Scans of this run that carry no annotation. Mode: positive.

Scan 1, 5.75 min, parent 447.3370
79.058 24
81.076 25
91.058 51
93.074 79
95.091 25
105.074 84
107.091 60
117.076 51
119.091 53
121.106 29
128.069 21
131.089 48
133.107 52
135.123 31
141.073 44
142.080 21
143.091 59
145.105 100
147.121 61
155.094 37
157.107 47
159.122 55
169.106 49
171.122 44
173.141 23
181.105 48
183.121 40
185.136 45
195.125 32
197.138 24
199.159 28
209.138 25
211.155 49
223.152 37
239.186 26
347.822 26

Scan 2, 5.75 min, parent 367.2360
79.054 12
81.072 12
91.059 100
93.076 8
95.047 14
95.054 12
103.057 23
105.072 8
105.081 6
107.056 17
115.060 13
117.076 16
119.054 51
121.068 7
123.054 14
128.068 21
129.075 20
130.089 8
131.088 5
133.105 8
141.075 11
143.089 11
145.106 15
147.050 8
152.069 6
155.094 13
157.069 10
167.087 10
181.109 12
190.082 6
191.085 13
213.136 5
269.848 6
287.853 9
290.829 9
338.356 6

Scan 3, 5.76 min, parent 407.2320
81.074 6
82.068 7
93.075 11
104.059 5
117.081 5
129.071 8
142.010 5
146.104 6
154.119 5
157.106 5
167.076 6
169.111 5
183.110 5
192.961 8
209.113 5
213.096 20
213.981 6
214.108 7
217.132 9
218.917 6
228.279 4
239.118 6
253.188 5
279.105 4
287.866 6
288.871 6
291.165 8
294.230 4
299.153 5
338.854 5
348.152 5
363.203 50
363.410 16
364.209 15
407.232 100

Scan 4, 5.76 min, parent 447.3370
77.043 15
79.058 22
81.075 22
91.059 46
93.074 49
95.089 52
105.075 72
107.090 34
117.075 21
119.090 46
129.072 15
130.078 27
131.089 25
133.106 42
141.076 26
143.090 65
145.107 100
147.124 33
155.091 30
157.107 37
159.124 44
169.102 32
171.124 42
173.134 21
181.108 15
183.123 20
185.141 50
187.149 15
195.122 35
197.136 33
199.153 21
223.151 15
225.170 18
237.175 14
239.192 14
347.833 18

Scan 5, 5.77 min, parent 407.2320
117.081 3
135.051 3
146.072 3
147.073 3
151.088 2
153.075 4
156.989 3
167.090 2
170.998 2
173.029 2
173.090 4
189.046 2
194.156 8
213.093 27
213.105 10
215.106 2
217.128 12
218.127 7
218.141 4
226.899 4
235.144 2
242.216 3
307.089 5
316.865 4
330.819 2
331.201 8
347.812 2
350.819 2
363.204 39
364.201 19
364.235 3
373.303 3
407.230 100

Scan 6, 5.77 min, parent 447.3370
79.060 17
81.075 18
91.058 55
93.074 71
95.089 38
105.074 72
107.091 39
109.106 19
117.073 32
119.089 44
120.094 13
131.090 48
133.105 57
134.111 17
135.121 22
141.075 15
143.091 36
144.092 22
145.106 100
146.110 14
147.121 19
156.102 14
157.104 20
159.122 37
169.107 29
171.123 32
173.139 20
183.122 40
185.139 41
195.122 42
197.139 21
199.157 29
207.124 15
209.138 20
213.162 15
223.158 24

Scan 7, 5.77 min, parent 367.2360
77.042 25
79.059 11
81.072 8
91.059 100
92.063 8
93.074 13
95.053 33
97.033 7
103.058 62
105.075 16
107.056 12
107.088 6
115.060 10
117.074 24
119.054 48
120.059 6
121.066 11
123.048 24
128.069 8
129.078 12
131.090 11
141.077 11
143.091 7
145.073 10
145.106 27
147.052 15
153.073 14
155.093 8
156.082 6
156.096 6
159.125 11
181.109 7
195.124 7
261.173 7
287.851 8
289.847 6

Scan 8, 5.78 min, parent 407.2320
82.071 5
84.048 4
85.983 4
86.102 4
97.107 4
100.076 5
131.092 4
141.071 5
142.068 4
142.085 4
145.072 5
150.138 4
154.122 4
173.104 4
190.878 5
197.906 5
209.134 5
213.099 29
215.121 4
217.131 35
218.130 4
225.171 5
226.763 4
262.183 4
268.231 6
278.894 5
306.221 5
309.848 8
318.218 4
348.830 5
350.817 5
363.199 76
363.216 17
364.212 8
365.236 4
407.229 100

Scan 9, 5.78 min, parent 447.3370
79.058 30
81.074 22
91.059 32
93.074 54
95.089 47
105.075 100
107.091 50
109.105 20
117.076 20
119.089 69
121.104 37
129.073 41
131.091 66
132.094 20
133.106 65
143.091 44
145.106 85
146.109 14
147.123 32
155.092 25
156.097 19
157.108 42
159.123 45
169.106 35
171.121 35
181.107 18
182.111 14
183.123 22
185.137 49
195.123 30
197.138 42
199.153 18
209.140 18
211.155 26
213.171 18
447.336 15

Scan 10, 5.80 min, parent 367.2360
77.043 19
79.054 9
81.077 7
91.059 100
93.075 17
95.057 8
103.057 39
105.074 28
107.054 10
107.088 7
117.072 10
119.053 69
119.091 14
120.060 6
121.068 12
123.049 20
128.068 8
129.074 8
130.081 7
131.085 11
133.071 7
133.104 7
135.117 7
143.091 19
145.107 17
147.050 7
153.074 9
155.091 9
159.120 7
165.073 7
167.092 8
181.107 12
211.144 7
289.846 9
293.234 14
343.071 10

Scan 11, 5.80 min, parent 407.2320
91.056 6
93.075 7
100.079 5
118.073 8
131.094 5
133.104 12
135.117 12
151.069 5
159.118 5
182.019 7
199.159 6
201.174 7
209.060 6
209.142 5
211.006 7
213.097 25
214.267 8
217.127 34
227.225 10
249.079 6
263.145 6
264.208 5
264.811 5
290.848 8
303.155 11
327.867 5
330.820 5
335.346 5
340.304 6
347.838 6
348.114 7
354.372 5
363.204 22
364.177 7
364.219 5
407.229 100

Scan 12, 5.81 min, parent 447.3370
77.042 29
81.074 24
91.059 34
93.075 55
95.088 21
105.074 66
107.089 100
117.074 27
119.090 66
121.106 20
129.074 26
131.090 48
133.108 51
141.073 16
143.090 52
145.107 80
147.123 44
155.094 29
157.108 44
159.120 30
171.122 44
172.126 19
173.136 36
183.125 34
184.124 29
185.135 50
187.155 17
195.124 22
197.140 47
199.155 23
211.153 27
223.157 20
225.171 23
237.170 32
251.181 35
281.248 32

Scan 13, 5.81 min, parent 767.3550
105.072 4
135.084 8
141.976 3
159.090 3
173.100 5
385.152 4
425.061 3
457.241 4
577.220 4
642.659 3
707.332 93
707.416 4
707.475 3
708.312 8
708.342 36
709.351 4
752.720 3
767.361 100

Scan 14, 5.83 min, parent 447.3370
79.059 15
81.073 26
84.086 24
91.058 33
93.072 49
95.090 29
105.074 64
107.089 63
109.108 25
117.075 26
119.090 58
121.105 29
129.068 28
131.090 34
133.105 35
135.122 19
139.083 17
143.091 22
145.105 100
147.119 29
155.091 19
157.105 37
159.123 48
169.107 15
171.123 40
173.139 14
181.104 14
183.125 50
185.138 40
195.129 38
197.140 28
209.136 17
211.154 22
223.151 16
251.186 19
279.222 17

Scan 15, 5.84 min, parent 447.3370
77.041 32
79.057 23
81.072 45
84.087 26
91.058 43
93.074 58
95.089 68
105.075 100
107.089 37
115.057 18
119.089 80
121.106 24
128.067 19
129.073 23
131.090 47
133.107 69
135.124 26
141.074 20
143.088 29
145.106 99
147.120 37
155.090 42
157.106 38
159.122 56
169.107 42
171.121 43
172.129 18
181.106 46
183.123 22
185.138 51
197.137 34
199.156 38
221.140 21
225.171 20
237.168 30
347.827 18

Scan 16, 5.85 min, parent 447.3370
79.057 21
81.072 27
84.083 29
91.058 59
93.074 69
95.089 30
105.074 71
107.090 39
109.106 31
117.076 36
119.090 49
129.074 21
131.092 77
133.106 42
143.091 41
145.106 100
147.121 31
149.136 20
155.092 26
156.095 19
157.107 37
159.120 44
169.105 23
171.123 39
173.138 29
181.105 18
183.123 42
185.140 40
195.124 26
199.153 31
211.157 24
213.173 18
221.141 17
223.156 16
237.169 20
347.827 17

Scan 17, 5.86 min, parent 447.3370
79.058 19
84.085 45
91.057 49
93.073 52
95.090 34
105.074 55
107.090 15
109.107 18
117.074 15
119.091 39
121.107 16
128.068 15
129.075 20
131.089 45
133.106 29
143.091 38
145.106 100
147.122 23
155.088 24
157.108 32
159.122 38
169.108 33
171.123 27
183.124 30
184.128 16
185.138 29
187.151 15
195.126 22
197.139 34
199.153 17
209.139 13
211.153 25
223.153 32
225.171 19
291.214 14
447.341 18

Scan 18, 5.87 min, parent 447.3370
81.073 22
84.085 53
91.058 72
93.075 74
95.090 83
105.074 68
107.089 42
109.105 15
117.075 21
119.091 58
121.107 26
128.069 16
129.077 17
131.091 56
133.107 39
142.081 22
143.089 37
145.108 100
147.122 22
154.129 17
155.091 26
157.105 32
159.123 47
165.072 15
169.106 24
171.119 35
183.122 34
185.139 29
195.123 34
197.141 29
199.155 23
209.136 25
211.156 15
223.156 15
237.175 23
447.338 22

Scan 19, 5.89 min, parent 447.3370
105.074 36
117.073 33
119.089 32
121.108 19
128.066 18
129.075 36
130.087 22
131.090 34
133.106 56
142.084 23
143.090 38
145.107 100
146.110 22
147.121 29
154.128 30
155.091 44
157.108 54
158.110 18
159.121 40
161.136 22
167.089 24
169.105 43
171.120 54
173.137 32
181.108 36
183.122 55
185.139 50
187.152 36
197.139 26
209.140 22
211.155 41
221.138 24
223.154 37
237.168 19
239.184 34
447.339 34

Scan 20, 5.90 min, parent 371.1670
69.075 3
81.074 7
84.085 100
85.069 4
86.099 4
96.084 7
98.988 8
107.079 5
107.091 3
109.107 7
110.099 5
126.102 3
130.092 4
138.098 3
151.126 7
153.148 19
154.124 8
154.137 4
155.015 14
155.125 4
174.140 3
184.092 4
192.189 3
224.080 5
237.294 4
268.272 4
269.846 4
270.852 4
278.193 3
284.094 3
287.857 3
288.852 6
289.859 7
294.327 4
329.077 5

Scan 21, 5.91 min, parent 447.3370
105.074 29
107.093 23
115.060 22
117.075 30
119.093 42
126.094 19
128.066 34
129.073 45
131.091 78
133.106 56
142.082 22
143.092 69
144.095 29
145.105 100
149.137 20
154.128 40
155.091 33
157.107 57
159.119 47
169.106 25
171.125 38
173.138 29
181.106 33
183.123 54
185.135 31
186.082 18
186.118 32
187.153 26
195.122 63
197.140 56
199.154 30
209.142 26
211.153 34
224.158 27
239.187 23
447.336 50

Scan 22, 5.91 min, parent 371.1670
83.075 4
84.085 100
85.080 11
93.070 4
98.982 7
105.074 3
119.092 9
130.092 13
135.104 10
150.133 3
151.128 9
153.122 4
154.129 26
155.016 5
168.097 4
171.124 5
171.971 6
203.050 5
235.237 5
254.835 4
266.091 5
268.960 5
272.852 5
278.849 5
287.861 5
288.871 5
289.850 8
290.822 11

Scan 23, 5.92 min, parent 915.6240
193.136 9
195.012 3
295.170 11
313.184 10
375.140 39
376.143 4
393.151 100
394.152 13
523.486 3

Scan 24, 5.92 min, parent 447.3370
77.041 16
79.059 20
81.074 37
84.085 100
91.059 55
93.072 44
95.090 59
105.073 61
107.090 35
119.089 81
129.075 25
131.090 46
133.106 46
143.089 72
145.105 86
147.123 29
154.129 46
155.089 29
156.094 19
157.107 28
159.123 46
169.107 36
171.119 32
173.136 23
181.108 22
183.122 42
185.140 38
197.138 36
211.157 26
223.157 19
225.171 20
237.170 16
266.090 18
291.206 19
347.827 21
447.334 21

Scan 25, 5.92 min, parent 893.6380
95.091 7
111.120 5
151.151 3
353.159 4
371.167 20
523.485 100
524.492 30

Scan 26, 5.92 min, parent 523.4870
66.987 8
67.059 17
69.074 5
71.093 7
79.059 6
81.075 9
82.083 7
83.087 5
84.042 6
85.106 7
95.089 100
109.104 7
110.063 5
134.052 13
137.132 10
142.082 5
149.134 5
156.097 5
177.095 8
184.078 5
197.982 5
200.201 6
236.181 6
237.171 5
257.171 7
277.004 5
283.118 5
292.105 5
307.097 7
310.315 5
363.364 5
384.377 6
387.788 8
412.930 7
477.288 6
502.300 5

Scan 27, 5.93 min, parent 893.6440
81.074 4
95.090 8
109.106 6
123.122 5
284.098 4
371.165 17
523.484 100
524.492 33
525.485 5

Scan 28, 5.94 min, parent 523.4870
71.089 46
81.073 87
85.104 37
91.060 36
95.090 52
96.096 35
97.106 100
115.088 19
115.097 16
123.117 16
133.030 20
147.048 17
152.150 39
155.090 17
172.123 17
175.110 20
186.047 17
188.185 20
214.026 23
221.110 17
225.081 17
273.243 19
298.181 20
310.184 40
317.192 26
339.118 19
357.776 19
376.052 17
405.797 52
408.231 23
408.802 26
425.813 18
447.066 17
455.277 39
486.368 17
490.099 32

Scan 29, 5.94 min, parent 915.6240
193.140 10
195.008 4
221.133 4
295.171 9
313.182 19
375.141 39
376.143 4
393.151 100
394.157 10

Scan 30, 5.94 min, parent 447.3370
67.058 18
81.073 22
84.085 100
91.058 50
93.074 70
95.090 64
105.075 89
107.090 41
109.104 35
117.071 28
119.090 48
129.074 21
131.093 43
133.107 45
143.090 42
145.106 73
147.122 34
154.130 28
155.090 24
157.107 34
159.124 34
161.135 19
169.107 34
170.112 17
171.122 40
173.141 19
181.109 25
183.122 37
185.137 41
197.137 21
209.140 29
211.156 20
223.155 23
225.169 18
237.172 18
251.185 19

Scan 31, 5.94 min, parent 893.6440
81.075 4
95.089 6
109.106 5
111.121 5
123.121 4
137.138 4
371.167 18
523.486 100
524.492 31

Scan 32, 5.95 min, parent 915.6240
193.137 12
195.008 4
295.173 11
313.182 16
375.139 42
376.139 4
393.151 100
394.151 9
523.485 6

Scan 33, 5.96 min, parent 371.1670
84.084 100
95.087 15
96.084 11
97.070 4
97.099 6
98.067 4
103.046 6
110.099 7
115.966 6
135.120 4
136.115 15
137.093 8
143.088 4
148.046 8
148.083 5
151.117 6
151.125 8
151.134 14
152.129 5
153.148 16
154.128 20
155.015 4
156.085 4
160.085 5
162.062 5
185.171 7
210.033 5
225.177 6
259.105 4
259.129 4
270.301 9
273.189 4
284.093 5
291.185 5
306.853 4
350.106 9

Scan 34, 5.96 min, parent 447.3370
79.056 29
81.074 33
84.085 83
91.058 68
93.074 100
95.089 59
105.075 57
107.091 50
109.105 22
117.076 18
119.090 33
121.104 24
129.074 43
131.090 53
133.106 27
135.121 24
142.083 21
143.089 52
145.106 76
147.122 37
154.129 20
155.093 22
157.107 33
159.122 33
169.107 21
171.122 28
181.104 27
183.122 38
185.137 44
195.123 26
197.138 55
199.153 17
209.139 25
211.156 34
237.168 23
251.187 17

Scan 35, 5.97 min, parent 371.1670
84.084 100
85.090 22
87.049 12
93.079 6
95.090 6
96.083 5
109.061 7
109.079 9
110.084 15
110.111 5
112.081 9
117.081 6
120.100 6
121.109 12
130.088 18
135.122 6
153.146 9
154.116 29
155.124 9
155.888 6
161.112 8
173.103 11
176.154 15
207.094 12
237.108 6
242.085 7
266.088 9
271.859 10
276.912 5
288.857 6
289.850 12
301.168 7
325.336 21
355.152 6
356.155 9
371.164 8

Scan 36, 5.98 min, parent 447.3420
105.078 25
117.072 18
119.093 17
128.070 28
131.090 61
133.106 45
141.074 20
142.081 15
143.091 48
144.093 20
145.107 100
147.121 45
154.128 30
155.091 23
156.098 15
157.106 30
159.120 21
169.102 23
170.115 19
171.124 29
173.139 18
183.123 42
185.138 42
187.151 16
194.117 15
195.123 35
196.127 19
197.139 28
199.153 25
209.138 18
211.152 30
223.158 19
225.176 17
234.136 18
237.172 22
284.081 20

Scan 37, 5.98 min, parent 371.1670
81.077 5
83.077 17
84.086 100
85.035 5
85.089 13
95.088 19
96.079 9
98.986 5
100.993 6
105.073 10
106.079 9
107.055 6
109.978 5
110.090 5
110.098 11
117.999 6
137.111 7
146.101 5
153.144 6
154.128 18
154.146 5
160.121 5
173.133 5
182.129 13
191.163 5
192.017 5
209.869 5
218.046 6
232.834 5
269.849 12
270.854 10
287.841 6
287.863 12
288.862 8
289.857 10
346.758 10

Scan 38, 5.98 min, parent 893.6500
81.075 7
95.092 6
97.106 3
109.105 5
111.122 4
123.121 6
371.170 25
523.486 100
524.490 19
525.489 3

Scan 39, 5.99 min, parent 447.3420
84.084 45
91.057 59
93.073 64
95.089 46
105.075 60
107.091 42
109.105 26
117.076 23
119.091 55
121.107 18
129.076 21
131.091 61
133.107 24
141.073 14
143.090 41
145.107 100
147.121 32
155.092 20
156.099 16
157.107 30
159.121 31
169.108 36
171.123 37
173.138 21
183.125 35
185.138 36
186.121 17
195.122 15
197.145 13
199.154 16
209.141 19
211.157 18
213.169 21
239.189 15
345.272 19
347.832 16

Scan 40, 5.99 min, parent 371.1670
57.054 4
74.062 8
79.060 4
80.056 9
81.073 9
84.086 100
85.088 12
91.056 12
103.042 4
103.107 10
104.035 11
107.091 8
111.108 4
132.906 6
135.099 8
148.124 9
153.145 9
154.128 18
155.019 4
155.131 9
157.048 4
161.042 6
164.115 6
165.021 5
181.104 4
186.123 4
187.118 7
209.874 4
240.008 5
256.159 4
268.275 7
272.858 7
287.849 12
288.861 8
291.210 4
300.935 11
